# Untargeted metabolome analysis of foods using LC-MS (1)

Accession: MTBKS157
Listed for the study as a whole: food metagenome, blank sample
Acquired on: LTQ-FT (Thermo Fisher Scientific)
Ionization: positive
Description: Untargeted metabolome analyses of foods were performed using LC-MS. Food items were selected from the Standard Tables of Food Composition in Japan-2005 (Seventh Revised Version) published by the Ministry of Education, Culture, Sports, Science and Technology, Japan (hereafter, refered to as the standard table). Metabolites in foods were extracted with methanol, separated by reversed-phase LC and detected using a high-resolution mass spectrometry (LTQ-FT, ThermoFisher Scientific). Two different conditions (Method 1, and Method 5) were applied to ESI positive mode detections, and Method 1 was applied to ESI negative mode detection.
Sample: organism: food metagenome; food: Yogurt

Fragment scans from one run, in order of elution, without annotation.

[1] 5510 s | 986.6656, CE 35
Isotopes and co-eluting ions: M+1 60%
290.8706	5.5
299.1818	4.1
309.3694	4.8
317.1149	18.7
335.3597	11.4
441.3308	26.7
456.2283	4.4
461.9362	5.6
469.5135	6.3
535.6517	10.1
555.3514	9.0
601.2213	9.7
704.2902	10.1
749.5704	11.0
948.9092	7.8
967.6162	5.8
969.2827	100.0
969.9282	17.3

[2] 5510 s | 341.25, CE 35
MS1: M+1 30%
108.8993	1.9
111.1246	1.1
135.0662	1.7
142.9741	1.9
149.0268	1.7
156.9628	2.4
159.1355	1.4
160.9014	1.2
168.9558	3.1
172.9743	3.1
196.9514	1.9
205.0497	1.4
247.2854	4.5
295.2815	4.7
299.2953	3.4
304.7117	1.8
313.3309	1.7
323.2402	100.0

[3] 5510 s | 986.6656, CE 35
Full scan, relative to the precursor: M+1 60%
299.3281	38.4
306.9588	7.5
332.9728	16.4
396.9086	6.5
529.3154	9.0
530.2124	4.0
531.4205	30.0
617.2063	39.2
640.0393	8.7
844.3033	16.6
859.3252	12.6
897.0082	21.9
941.1747	10.9
957.2321	4.9
969.4485	100.0
970.4607	68.9

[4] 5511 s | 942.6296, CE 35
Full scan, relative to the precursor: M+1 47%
317.2717	4.8
363.1363	4.2
378.9128	4.1
485.1091	7.0
529.2332	7.1
557.6036	7.1
601.2275	3.1
659.2894	3.1
661.0404	4.0
716.2921	6.6
731.4624	7.3
739.0501	3.1
755.5533	3.5
881.4512	4.9
883.4266	3.9
906.1942	8.2
923.7314	6.3
925.3248	100.0

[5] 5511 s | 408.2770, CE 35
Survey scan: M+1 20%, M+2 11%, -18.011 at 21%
121.0432	8.8
191.8314	10.5
200.8730	14.8
225.0523	10.0
250.9743	6.9
259.0958	7.1
287.0439	19.5
311.1046	13.4
329.2118	9.7
341.2714	18.2
357.1195	10.0
359.1270	13.5
362.0382	15.1
367.2926	22.1
372.8457	36.8
376.3595	28.8
390.4452	100.0
391.2675	37.8

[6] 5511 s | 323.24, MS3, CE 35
130.8551	16.6
169.0160	7.0
183.3363	43.6
197.1283	43.1
205.3304	29.6
247.2514	30.8
255.1318	7.0
269.4708	15.3
277.4451	35.9
295.4516	24.2
303.3852	12.8
305.4151	100.0

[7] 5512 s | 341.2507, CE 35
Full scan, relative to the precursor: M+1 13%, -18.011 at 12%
120.9924	2.5
132.9189	2.2
135.0401	2.5
159.1815	2.4
168.9579	2.0
172.9858	3.8
183.1762	1.7
187.0562	2.3
196.9897	1.7
211.1711	6.9
218.1862	1.7
247.2679	5.2
251.3015	1.9
255.2592	1.7
267.1687	1.6
295.2079	3.5
299.2360	3.2
323.3402	100.0

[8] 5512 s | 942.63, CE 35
290.9585	3.2
300.8240	7.6
353.1300	3.8
366.0893	3.3
387.1488	5.5
396.1650	2.2
469.3798	5.3
493.1706	4.6
511.2884	8.2
557.5231	7.1
793.3370	4.8
837.2873	7.6
880.9313	3.7
893.8675	13.7
898.5607	2.3
905.8458	8.8
906.7368	4.9
925.3184	100.0

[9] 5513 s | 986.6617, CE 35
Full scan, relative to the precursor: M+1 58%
279.1991	3.9
291.1680	9.0
311.1020	7.0
353.3263	10.4
378.7573	3.9
442.1666	20.2
529.2551	10.2
601.9121	12.2
704.9026	4.8
882.7014	17.4
916.0483	7.1
951.2233	16.4
969.1139	73.4
970.3221	100.0

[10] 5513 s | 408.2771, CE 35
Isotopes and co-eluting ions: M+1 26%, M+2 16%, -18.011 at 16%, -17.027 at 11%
153.0282	21.3
168.8564	38.3
203.2528	35.2
211.0512	35.2
248.0993	52.2
264.8967	39.1
279.1996	62.1
280.1863	37.7
286.8320	95.8
297.7521	36.0
314.3839	25.1
318.9794	18.6
323.0890	37.9
352.6732	26.8
358.8060	69.3
372.6944	23.4
390.4312	100.0
391.4561	38.6

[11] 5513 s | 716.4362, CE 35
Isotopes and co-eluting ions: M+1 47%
341.2379	1.6
353.3093	1.2
359.0056	5.4
475.3570	5.2
507.2653	3.8
549.2619	4.8
561.8307	3.3
595.2138	6.7
596.4257	1.7
611.1335	4.4
674.0578	4.3
679.5441	7.0
688.5641	4.2
697.7158	15.0
699.2205	100.0

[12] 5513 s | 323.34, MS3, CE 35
147.0583	10.9
151.1356	7.1
154.9654	10.7
157.1346	8.3
169.0006	50.4
179.1888	5.6
183.1194	36.8
195.1562	7.9
196.9391	16.3
204.9196	8.8
225.2706	7.7
245.5269	30.3
247.3628	36.1
277.1501	5.0
281.4915	12.8
287.5271	6.6
295.3561	9.3
305.2791	100.0

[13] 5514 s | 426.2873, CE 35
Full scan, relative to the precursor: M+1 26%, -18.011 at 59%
185.0571	28.5
237.2172	18.4
256.1336	11.2
293.3223	9.3
327.4011	64.0
332.2336	25.7
354.3996	25.5
358.9595	19.7
384.9775	29.5
390.2880	46.6
391.2954	45.6
395.3006	52.0
398.0692	64.9
403.3122	23.8
407.1125	19.8
408.1193	100.0

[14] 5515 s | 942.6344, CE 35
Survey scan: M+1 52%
291.1026	15.3
351.0354	6.3
355.1279	17.1
431.2429	22.6
441.4518	29.3
452.5206	19.7
473.8805	12.8
488.4739	10.6
617.4726	19.0
742.9628	27.4
799.6752	22.6
819.5679	10.3
837.5422	10.3
881.4256	24.8
925.1837	100.0
925.8716	50.4

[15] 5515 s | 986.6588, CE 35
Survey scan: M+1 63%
304.0231	16.8
309.1270	3.7
335.3896	6.5
336.3575	5.0
423.3863	5.0
465.3862	5.0
469.0805	4.4
573.1187	7.7
792.2441	14.4
803.3931	4.4
843.3828	3.6
860.8138	8.9
864.1772	5.2
882.3492	8.0
926.5653	8.4
952.4207	4.1
969.4265	100.0
970.4822	60.0

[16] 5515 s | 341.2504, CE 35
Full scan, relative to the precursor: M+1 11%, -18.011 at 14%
132.8734	1.1
143.0662	1.7
147.1314	1.6
159.0485	2.4
169.0094	1.7
172.9855	5.3
205.1506	2.3
211.1124	4.3
217.0981	1.7
223.2761	1.4
247.2831	6.2
257.1577	1.8
265.2802	1.3
287.2264	3.1
295.0902	3.0
299.3455	4.1
305.3495	2.9
323.2543	100.0

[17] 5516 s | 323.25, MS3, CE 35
122.7938	21.7
135.0461	6.1
136.9738	15.2
142.9663	20.8
145.1052	16.5
161.1483	12.3
169.1139	75.3
179.0009	51.1
183.0740	56.4
197.1698	19.7
269.4135	5.6
279.3932	25.4
287.5687	22.4
294.9367	8.4
305.3960	100.0

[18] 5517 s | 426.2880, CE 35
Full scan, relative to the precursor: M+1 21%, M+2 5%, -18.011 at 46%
195.2354	6.5
235.2973	9.0
239.0494	7.4
244.0769	15.9
320.3595	10.4
328.6799	11.9
336.2231	21.0
339.2616	13.7
340.2594	9.3
354.3732	13.2
376.9450	6.8
383.3607	7.4
385.1436	11.2
391.2098	9.2
395.2698	17.1
398.4029	19.9
408.2339	100.0
409.1438	14.6

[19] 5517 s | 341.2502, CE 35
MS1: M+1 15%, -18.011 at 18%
110.9021	1.3
123.0359	3.7
124.8663	1.1
137.0327	1.8
161.0768	1.7
175.0980	4.6
249.1230	8.5
294.1404	1.7
301.1458	11.8
316.2197	1.1
325.2124	100.0
328.1931	1.6

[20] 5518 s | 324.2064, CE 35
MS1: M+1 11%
167.0435	1.9
212.0457	2.4
268.2292	100.0
288.0780	1.1

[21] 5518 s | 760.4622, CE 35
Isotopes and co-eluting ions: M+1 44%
265.0312	3.4
310.9899	5.1
327.1373	2.8
338.9478	3.4
352.9445	2.0
373.1656	10.6
447.3408	3.3
549.1168	4.5
551.2386	2.4
593.2206	4.2
639.3411	23.5
655.4914	3.7
696.9260	2.3
699.7133	8.0
722.4862	4.8
724.7589	6.1
742.7297	29.6
743.4227	100.0

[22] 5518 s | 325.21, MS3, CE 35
95.0889	5.4
142.9436	13.1
155.0896	3.4
168.9803	3.9
170.1409	5.6
171.0723	12.3
181.0001	10.6
182.8008	10.2
184.1498	4.1
191.1499	4.0
197.1161	3.9
225.1252	5.7
247.3327	10.7
249.0360	21.9
267.1951	8.2
281.0363	13.3
297.1875	12.6
307.2237	100.0

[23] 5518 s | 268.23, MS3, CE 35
197.1744	2.2
212.0527	100.0
251.9618	2.2

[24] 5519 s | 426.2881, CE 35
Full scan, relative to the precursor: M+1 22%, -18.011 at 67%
169.9330	9.5
171.1391	10.6
189.1104	8.5
227.0489	9.6
254.2305	10.7
257.1508	14.1
263.0884	25.3
281.2581	32.8
281.8596	11.9
297.0669	8.8
339.7266	17.5
356.9693	21.3
380.3979	13.1
381.2201	9.4
390.8741	39.2
408.1816	100.0
409.1336	19.4
417.3788	9.3

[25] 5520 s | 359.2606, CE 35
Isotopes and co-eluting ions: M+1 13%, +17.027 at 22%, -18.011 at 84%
117.0592	1.5
135.0630	2.1
136.8799	1.3
149.1413	1.2
151.0575	1.2
174.2164	1.5
187.1121	5.0
189.1436	1.3
233.2701	1.3
251.2382	28.2
265.1879	17.3
311.2063	1.4
341.2832	100.0

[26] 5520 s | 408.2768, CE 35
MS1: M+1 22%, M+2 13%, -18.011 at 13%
143.0334	10.2
156.8424	11.2
169.0502	14.1
208.9244	13.8
217.1860	9.4
239.0497	7.5
298.6946	10.3
300.3276	12.5
313.0811	19.3
323.2599	11.7
341.3864	34.2
343.2930	22.2
354.9804	23.2
359.0095	11.8
362.1911	14.9
367.4066	30.7
372.3849	8.1
390.2659	100.0

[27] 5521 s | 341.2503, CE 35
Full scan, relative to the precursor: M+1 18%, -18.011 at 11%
110.8714	1.9
122.9224	3.0
165.0210	1.2
175.0297	4.2
219.1807	1.2
259.2344	1.5
282.7646	1.2
287.2677	1.6
289.3060	1.1
298.2428	3.5
300.6698	1.8
301.3048	7.2
307.2533	5.2
325.2171	100.0
326.2051	6.0
334.7516	1.2

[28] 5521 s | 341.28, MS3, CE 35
108.9229	12.3
120.9720	24.1
136.8950	11.4
149.1967	8.8
163.1915	14.5
173.0769	15.5
177.2475	20.3
186.9853	14.9
215.2701	6.6
219.4190	7.3
233.2843	77.0
251.2071	28.4
255.4014	12.0
257.4510	12.5
259.3526	7.8
299.5255	17.4
313.5130	7.0
323.3448	100.0

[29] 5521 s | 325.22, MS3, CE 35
150.9881	16.6
213.0941	9.1
225.1286	9.1
247.0021	11.2
282.4997	16.3
307.3970	100.0

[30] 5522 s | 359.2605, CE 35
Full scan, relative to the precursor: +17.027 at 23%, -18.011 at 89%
133.0569	1.1
149.0734	2.6
187.0836	4.9
201.0821	1.2
233.2158	1.1
247.2398	3.2
265.2723	7.2
301.2287	1.5
315.3649	4.3
323.2418	2.2
341.2408	100.0

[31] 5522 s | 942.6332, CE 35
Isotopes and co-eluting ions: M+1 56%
280.2346	9.8
292.3102	9.2
353.1459	22.1
475.4354	7.2
485.0376	22.2
486.1199	6.1
512.2149	11.5
529.4775	8.0
536.2331	27.2
561.4694	17.0
573.2617	6.1
589.4194	14.8
793.6223	28.3
799.1434	9.6
889.4576	10.1
907.4677	25.9
926.0045	100.0
926.7949	16.6

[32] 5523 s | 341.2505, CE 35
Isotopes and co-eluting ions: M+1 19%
105.0380	2.5
106.9957	1.2
109.0034	2.6
122.9757	9.0
153.1544	1.2
161.1918	1.8
170.8947	1.6
211.8146	1.6
249.0130	3.7
272.7647	1.6
281.3322	1.7
287.2689	1.6
297.3212	2.6
301.1737	4.7
307.2793	4.0
308.1760	1.4
325.2515	100.0

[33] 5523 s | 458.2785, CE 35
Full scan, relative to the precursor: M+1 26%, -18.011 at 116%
156.9917	11.6
230.0984	11.9
299.2540	20.8
316.1091	12.5
331.4099	13.5
339.0399	16.3
357.2596	20.9
362.9072	17.8
364.4312	19.0
386.7622	41.9
409.1983	19.6
422.1907	26.3
423.2204	53.2
427.2979	34.6
439.4839	37.3
440.3429	100.0
441.4444	25.1
449.8765	26.6

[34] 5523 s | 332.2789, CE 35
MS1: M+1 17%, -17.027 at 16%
119.0641	2.8
129.0794	6.5
133.0528	10.5
149.1290	5.7
165.0598	6.6
200.9656	3.1
209.1375	6.1
221.1737	7.1
225.8861	5.7
240.0781	22.8
261.2825	27.1
273.1482	3.8
279.2388	50.0
283.3479	5.0
297.1461	15.8
314.2151	100.0
315.0325	72.4

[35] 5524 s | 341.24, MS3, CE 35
120.9620	43.4
135.1887	53.7
149.0588	42.3
151.1457	31.4
158.9941	15.7
163.0497	31.8
172.8633	14.5
177.0940	21.7
189.0072	18.0
215.3005	12.9
233.3280	95.2
235.4787	27.2
241.2063	16.1
251.3868	100.0
257.2205	23.7
295.2320	31.3
299.2725	18.6
323.4137	57.5

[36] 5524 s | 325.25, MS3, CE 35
107.6697	8.8
130.8368	13.4
135.1160	6.1
141.2309	16.1
154.9772	8.3
156.9964	19.2
167.1370	9.7
169.0415	5.5
224.8712	3.5
247.3879	3.5
249.5062	11.7
283.1058	8.0
307.2858	100.0

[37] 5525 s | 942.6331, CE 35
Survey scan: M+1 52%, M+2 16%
291.3137	19.8
292.2702	12.1
322.7817	10.1
351.2757	4.3
448.0879	2.9
514.6572	4.3
564.8956	2.6
574.3514	9.4
639.1552	3.6
800.4717	7.8
833.6463	18.2
854.6452	2.6
915.5012	7.6
925.4075	58.2
926.4759	100.0

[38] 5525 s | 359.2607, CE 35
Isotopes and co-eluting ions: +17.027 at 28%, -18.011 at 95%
162.9266	1.2
165.1374	2.0
179.0390	1.7
187.0025	2.6
193.1918	1.7
214.9836	1.3
225.2631	2.2
251.2574	30.7
265.2346	5.7
312.6833	1.4
323.3482	6.0
341.3087	100.0

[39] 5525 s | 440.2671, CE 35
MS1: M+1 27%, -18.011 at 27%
175.1873	8.1
211.1024	5.4
222.1763	4.6
241.1049	5.4
259.2120	12.7
277.0901	5.7
309.2740	6.7
353.2752	9.4
357.2041	8.6
377.3773	10.3
387.0549	11.4
399.0580	14.0
402.2834	5.5
404.0207	10.2
408.9281	6.9
421.2957	17.2
422.1429	100.0
422.8406	17.7

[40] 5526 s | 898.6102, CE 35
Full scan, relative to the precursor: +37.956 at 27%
267.1881	4.8
291.2130	6.0
335.1487	3.0
343.2400	5.5
378.8995	2.2
449.3121	7.2
467.0386	2.5
485.0782	6.9
565.4904	2.1
573.0980	5.1
702.8815	1.8
749.0123	4.0
755.3752	6.4
845.6516	3.4
859.8907	5.8
863.3725	4.0
880.7243	3.1
881.3921	100.0

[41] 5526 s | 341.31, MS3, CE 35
111.0168	19.9
120.9024	61.6
135.1133	11.1
136.9705	24.2
159.1214	63.7
171.2403	27.1
200.9623	21.7
213.0082	18.4
215.7834	22.7
233.2915	61.6
247.0850	94.6
251.3494	100.0
259.4574	35.8
323.4782	14.4

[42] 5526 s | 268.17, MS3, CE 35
156.0882	1.5
165.8847	1.0
212.0940	100.0
252.1433	9.0

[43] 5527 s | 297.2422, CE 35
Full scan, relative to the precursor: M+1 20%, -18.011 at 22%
108.9402	1.1
127.0334	1.2
183.0778	1.4
193.0647	1.3
197.1148	2.5
211.2574	1.1
221.2342	2.5
225.2289	1.2
239.1971	4.2
261.1884	3.1
279.1465	100.0

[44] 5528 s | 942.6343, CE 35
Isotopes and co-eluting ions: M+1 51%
273.2725	1.9
379.7444	7.6
493.0363	5.8
514.2000	13.1
574.3700	2.3
670.8345	1.7
691.1524	5.0
799.7009	7.0
926.0599	100.0
926.7783	23.2

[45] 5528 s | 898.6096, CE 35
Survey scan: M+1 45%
522.2469	16.9
880.3157	27.1
881.5045	100.0

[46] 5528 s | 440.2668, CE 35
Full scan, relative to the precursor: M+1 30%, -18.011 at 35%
188.0341	43.4
190.9887	27.0
235.2205	36.2
263.2475	22.3
277.0893	22.4
282.9756	19.3
339.2357	21.7
353.1020	35.5
363.1656	17.1
380.4452	22.7
386.7889	45.9
391.1109	54.5
404.8817	34.4
407.8572	20.6
410.1706	22.5
421.7454	94.9
422.4015	100.0
423.2876	35.1

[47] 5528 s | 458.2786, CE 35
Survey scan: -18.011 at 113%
173.2213	9.7
204.9765	19.7
221.0570	9.8
234.9361	15.6
275.3368	9.4
334.7518	10.7
339.3134	11.1
352.2302	12.5
353.0135	16.6
374.2188	24.6
404.3631	9.4
409.2987	75.5
414.0604	21.6
423.4011	19.5
427.0665	48.5
430.8107	14.3
440.3365	100.0
441.2125	66.2

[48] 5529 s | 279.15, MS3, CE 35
106.9534	6.1
109.0046	7.2
121.0367	4.6
134.9562	7.1
136.8965	7.6
139.0662	5.7
165.0748	15.8
167.1458	4.4
173.0004	6.7
183.0204	11.5
187.1050	6.4
197.0190	10.0
203.1801	15.5
221.1836	24.7
237.1880	35.2
243.1865	36.2
251.4124	4.8
261.2841	100.0

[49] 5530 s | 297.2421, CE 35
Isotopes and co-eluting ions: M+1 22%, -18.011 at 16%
139.0027	1.7
153.1864	1.2
175.1592	1.5
197.1320	4.5
221.2395	3.3
237.1898	3.6
239.2515	8.7
253.1859	1.4
255.0160	1.5
261.2650	2.3
279.2822	100.0

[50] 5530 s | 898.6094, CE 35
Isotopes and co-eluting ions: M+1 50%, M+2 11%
291.2542	7.7
309.0193	2.9
319.2061	6.2
351.4100	2.2
397.0289	3.4
404.8389	2.6
485.5071	3.0
513.0099	6.4
529.4252	5.3
544.8251	4.7
702.2455	3.0
705.2365	6.9
716.4291	2.8
837.3246	2.7
846.1393	4.4
880.1309	2.8
881.2913	100.0
881.9735	6.7

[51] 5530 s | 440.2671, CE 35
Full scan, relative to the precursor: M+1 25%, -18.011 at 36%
185.1255	11.8
203.2391	7.9
217.0531	8.7
257.3154	9.1
261.2605	8.2
266.9117	9.6
277.3008	8.9
278.9912	16.0
337.3101	13.5
340.1355	10.7
353.2964	22.4
383.2475	9.5
385.8555	8.1
386.7212	23.9
397.0130	12.7
404.4652	40.0
421.3515	16.8
422.3111	100.0

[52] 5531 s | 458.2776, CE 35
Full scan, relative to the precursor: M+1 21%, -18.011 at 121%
184.9009	11.6
215.9505	17.4
271.0841	16.0
315.1801	11.0
331.0239	15.7
352.7128	22.0
355.2186	11.7
367.2534	21.1
378.3225	14.1
386.6939	11.8
391.2123	15.7
407.9671	21.2
409.4352	14.1
411.8269	11.6
413.0341	26.5
427.2836	25.8
440.4849	100.0
441.1861	49.3

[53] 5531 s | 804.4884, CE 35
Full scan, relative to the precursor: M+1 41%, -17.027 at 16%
353.2573	2.9
373.2976	5.2
397.3915	3.8
416.9603	7.6
441.4395	4.3
460.4031	3.4
503.0239	3.0
507.5212	3.6
568.5120	3.4
592.7604	4.4
595.3261	5.0
637.3779	4.3
655.6845	6.2
659.3073	8.8
683.4207	14.7
743.2266	7.6
744.2634	3.4
787.3578	100.0

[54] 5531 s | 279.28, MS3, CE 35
95.0221	2.8
108.9694	4.3
113.0224	2.7
132.7429	4.8
145.1213	4.6
147.2285	3.8
149.0374	2.8
161.1320	3.6
163.1727	4.1
165.0152	13.9
169.1350	12.3
202.9899	6.1
209.1751	7.9
221.2956	20.6
237.2592	5.2
243.2527	43.9
251.3378	5.1
261.3254	100.0

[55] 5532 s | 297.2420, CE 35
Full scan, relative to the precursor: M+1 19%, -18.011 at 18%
123.0049	1.3
152.9953	2.1
197.0670	3.4
207.0641	1.1
221.0930	2.9
225.0529	1.3
237.2444	4.5
239.1844	4.8
243.2974	3.0
251.2237	1.5
255.0660	1.5
261.2522	5.7
279.2583	100.0

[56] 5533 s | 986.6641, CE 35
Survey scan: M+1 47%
335.4022	3.2
394.7895	8.6
400.2992	1.1
503.1879	5.4
505.2769	7.1
511.0405	1.1
557.2103	1.2
573.1184	10.2
598.3480	4.7
617.2714	6.0
704.6399	1.2
837.8392	2.5
843.3423	4.1
925.3345	3.1
969.4070	100.0

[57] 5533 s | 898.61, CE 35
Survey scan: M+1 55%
286.7475	6.4
467.4072	21.0
529.5140	13.1
574.3994	14.3
599.7440	12.8
731.5342	44.9
810.2383	12.5
881.3515	5.5
882.3113	100.0

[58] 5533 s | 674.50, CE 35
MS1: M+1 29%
265.0687	7.7
309.1511	19.5
333.1414	5.3
371.1311	4.1
396.7312	19.8
441.2092	13.6
459.3295	47.6
499.3157	43.4
517.3409	16.4
557.9374	3.3
569.6246	3.0
576.3133	6.5
611.3788	4.4
614.4124	11.1
625.3038	2.9
639.3492	12.7
656.7503	59.4
657.4049	100.0

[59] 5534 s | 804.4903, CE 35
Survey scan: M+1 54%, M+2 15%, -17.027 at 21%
321.2271	9.2
373.3128	21.2
375.0452	6.8
505.3188	14.7
570.3148	14.1
593.2392	6.0
683.1535	24.7
699.3996	27.1
787.4796	100.0

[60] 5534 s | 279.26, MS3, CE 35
97.0520	5.5
108.9823	6.6
121.1599	11.4
122.9659	6.1
147.1204	6.4
161.1225	6.3
163.2130	8.0
165.1142	14.6
168.9666	9.2
182.9729	10.4
195.2373	4.4
203.1306	7.8
221.2746	25.2
233.2396	5.4
237.1514	8.2
243.2740	41.9
251.2590	5.7
261.1857	100.0
